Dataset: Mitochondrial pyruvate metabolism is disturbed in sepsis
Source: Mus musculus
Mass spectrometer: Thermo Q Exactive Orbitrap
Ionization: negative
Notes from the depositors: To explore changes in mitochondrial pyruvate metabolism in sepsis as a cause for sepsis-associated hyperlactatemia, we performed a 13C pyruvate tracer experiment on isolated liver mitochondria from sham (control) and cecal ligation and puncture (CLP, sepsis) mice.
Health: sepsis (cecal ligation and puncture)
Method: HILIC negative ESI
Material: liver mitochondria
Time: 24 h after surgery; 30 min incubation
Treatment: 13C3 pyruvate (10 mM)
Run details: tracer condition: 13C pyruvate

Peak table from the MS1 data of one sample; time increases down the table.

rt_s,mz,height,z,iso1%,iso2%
168,307.046,1.6e6,1,11,-
168,306.048,7.7e5,-,-,-
168,187.109,6.3e5,-,-,-
169,180.066,2.8e6,1,11,-
174,161.045,6.5e6,-,-,-
176,453.137,1.5e6,-,-,-
177,161.045,6.9e6,-,-,-
177,303.082,5.3e5,1,14,-
179,243.061,3.2e6,-,-,-
179,452.133,8.7e6,-,-,-
180,236.971,6.8e6,-,-,-
184,208.060,1.3e6,-,-,-
184,212.075,1.4e7,-,-,-
187,208.060,1.2e6,-,-,-
189,236.971,7.1e6,-,-,-
189,271.939,1.3e6,-,-,-
189,151.026,1.2e6,-,-,-
189,141.017,9.4e6,-,-,-
192,161.045,7.1e6,-,-,-
192,177.968,1.3e6,-,-,-
193,208.060,1.1e6,-,-,-
195,141.017,9.1e6,-,-,-
196,212.075,1.5e7,-,-,-
200,236.971,6.5e6,-,-,-
200,208.059,1.2e6,-,-,-
201,208.070,8.9e5,-,-,-
205,221.957,1.7e6,-,-,-
213,212.075,1.6e7,-,-,-
213,141.017,9.5e6,-,-,-
214,236.971,6.1e6,-,-,-
218,208.060,1.1e6,-,-,-
219,141.017,9.9e6,-,-,-
219,208.060,1.0e6,-,-,-
220,161.045,6.6e6,-,-,-
220,236.971,6.5e6,-,-,-
220,117.929,7.8e5,-,-,-
221,212.075,1.6e7,-,-,-
223,141.017,9.9e6,-,-,-
223,155.002,3.1e6,-,-,-
225,212.075,1.6e7,-,-,-
228,236.971,6.6e6,-,-,-
230,212.075,1.6e7,-,-,-
230,234.975,1.5e7,-,-,-
230,116.929,6.9e6,-,-,-
230,127.001,1.2e6,-,-,-
230,220.959,7.2e5,-,-,-
231,316.977,8.7e5,-,-,-
233,208.070,7.9e5,-,-,-
233,141.017,9.6e6,-,-,-
234,208.059,1.0e6,-,-,-
239,211.064,5.4e5,-,-,-
240,234.975,1.5e7,-,-,-
240,317.975,1.4e6,-,-,-
241,236.971,5.7e6,-,-,-
241,208.070,1.1e6,-,-,-
241,211.063,6.1e5,-,-,-
242,141.017,9.9e6,-,-,-
243,234.975,1.5e7,-,-,-
243,236.971,5.6e6,-,-,-
243,96.970,9.8e5,-,-,-
245,209.070,6.0e5,-,-,-
245,211.063,6.7e5,-,-,-
246,212.075,1.5e7,-,-,-
248,208.059,1.6e6,-,-,-
249,234.975,1.3e7,-,-,-
249,211.063,7.7e5,-,-,-
250,212.075,1.5e7,-,-,-
250,236.971,5.3e6,-,-,-
251,79.957,3.4e6,-,-,-
252,79.956,5.3e5,-,-,-
254,211.063,1.2e6,-,-,-
255,307.989,5.0e6,-,-,-
257,212.074,1.6e7,-,-,-
257,290.067,4.2e6,-,-,-
257,211.063,1.1e6,-,-,-
258,307.989,6.5e6,-,-,-
258,235.973,1.3e7,-,-,-
260,212.074,1.6e7,-,-,-
260,79.957,4.6e6,-,-,-
260,307.989,7.4e6,-,-,-
261,290.067,4.1e6,-,-,-
262,208.060,3.2e6,-,-,-
263,235.973,1.2e7,-,-,-
264,267.072,4.3e6,1,12,-
265,476.145,1.1e6,-,-,-
266,267.072,3.7e6,-,-,-
268,211.063,1.6e6,-,-,-
270,208.059,3.8e6,-,-,-
271,79.957,6.1e6,-,-,-
271,208.060,4.2e6,-,-,-
272,234.975,1.1e7,-,-,-
272,236.971,4.4e6,-,-,-
274,208.060,4.6e6,-,-,-
274,208.070,2.9e6,-,-,-
274,94.030,1.7e6,-,-,-
274,114.056,2.1e6,-,-,-
274,211.063,1.7e6,-,-,-
277,211.063,1.7e6,-,-,-
279,290.067,4.8e6,-,-,-
279,79.957,6.5e6,-,-,-
